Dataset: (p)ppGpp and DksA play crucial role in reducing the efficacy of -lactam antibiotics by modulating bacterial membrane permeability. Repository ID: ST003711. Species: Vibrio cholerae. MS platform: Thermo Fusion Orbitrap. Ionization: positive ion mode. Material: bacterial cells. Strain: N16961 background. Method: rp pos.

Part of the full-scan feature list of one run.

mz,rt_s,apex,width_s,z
506.197,632,1.5e4,11,-
569.369,632,1.4e4,12,-
287.201,634,4.5e4,14,-
321.240,634,4.2e4,11,-
659.963,634,2.5e4,25,-
447.250,634,2.3e4,7,-
319.224,634,2.0e4,18,-
431.155,634,1.9e4,11,-
650.556,634,1.2e4,18,-
397.293,634,1.1e4,7,-
380.222,634,1.0e4,23,-
330.210,634,9.3e3,7,-
286.310,635,4.6e4,7,-
357.147,635,3.7e4,11,-
415.182,635,1.6e4,9,-
304.248,637,4.9e4,7,-
703.451,637,2.8e4,23,-
707.464,637,1.3e4,11,-
360.747,637,1.2e4,23,-
285.221,637,8.5e3,18,-
825.560,637,7.5e3,18,-
169.081,637,7.4e3,9,-
585.345,639,1.6e4,12,-
692.455,639,1.3e4,21,-
245.190,639,9.5e3,7,-
589.357,639,9.0e3,11,-
166.247,639,7.0e3,11,-
695.465,641,4.7e4,21,2
319.284,641,4.6e4,7,-
344.316,641,4.1e4,5,-
434.267,641,2.7e4,11,-
421.223,641,2.6e4,7,-
253.216,641,1.7e4,23,-
198.991,641,1.6e4,7,-
205.195,641,1.2e4,41,-
353.719,641,9.7e3,20,-
445.223,642,3.9e4,7,-
307.190,642,3.4e4,9,-
371.709,642,3.1e4,23,2
675.475,642,2.7e4,27,2
669.067,642,2.6e4,25,-
329.172,642,2.2e4,9,-
687.979,642,1.5e4,23,-
703.952,642,1.5e4,23,-
343.734,642,1.3e4,25,-
702.449,642,1.1e4,18,-
693.316,642,1.0e4,14,-
660.956,642,9.5e3,18,-
121.016,642,9.2e3,16,-
683.718,642,9.2e3,16,-
174.128,642,8.5e3,11,-
737.581,642,8.4e3,18,-
364.248,642,8.4e3,11,-
331.227,642,7.8e3,20,-
691.451,644,3.1e4,21,-
664.705,644,2.1e4,27,-
665.287,644,7.7e3,16,-
109.076,644,6.4e3,11,-
148.976,644,6.4e3,9,-
312.326,646,3.4e4,12,-
323.219,646,3.0e4,12,-
352.739,646,2.8e4,30,-
440.277,646,2.4e4,9,-
103.978,646,6.6e3,12,-
366.373,648,4.2e4,14,1
438.503,648,4.0e4,14,1
429.319,648,3.8e4,7,-
275.201,648,3.4e4,9,-
365.739,648,2.7e4,43,-
391.225,648,1.1e4,18,-
301.216,648,1.0e4,11,-
670.080,648,9.9e3,18,-
256.235,648,8.2e3,7,-
459.827,648,8.1e3,16,-
169.122,648,6.7e3,39,-
323.256,650,4.5e4,9,-
682.455,650,1.5e4,9,2
711.970,650,1.3e4,27,-
399.272,650,1.1e4,14,-
127.075,650,8.0e3,11,-
267.033,650,7.6e3,19,-
200.201,651,3.7e4,7,-
342.726,651,2.0e4,12,2
719.531,651,1.5e4,23,-
316.285,651,1.4e4,20,-
265.253,651,1.3e4,18,-
358.701,651,1.1e4,14,-
542.427,651,1.0e4,11,-
683.434,653,4.9e4,9,-
766.532,653,4.9e4,9,-
521.456,653,4.5e4,20,1
727.461,653,4.1e4,7,1
328.285,653,3.5e4,7,-
414.321,653,3.4e4,7,-
551.504,653,3.1e4,18,-
752.521,653,2.7e4,18,1
736.511,653,2.5e4,16,-
282.279,653,2.4e4,11,-
384.746,653,2.3e4,18,-
739.509,653,2.3e4,18,-
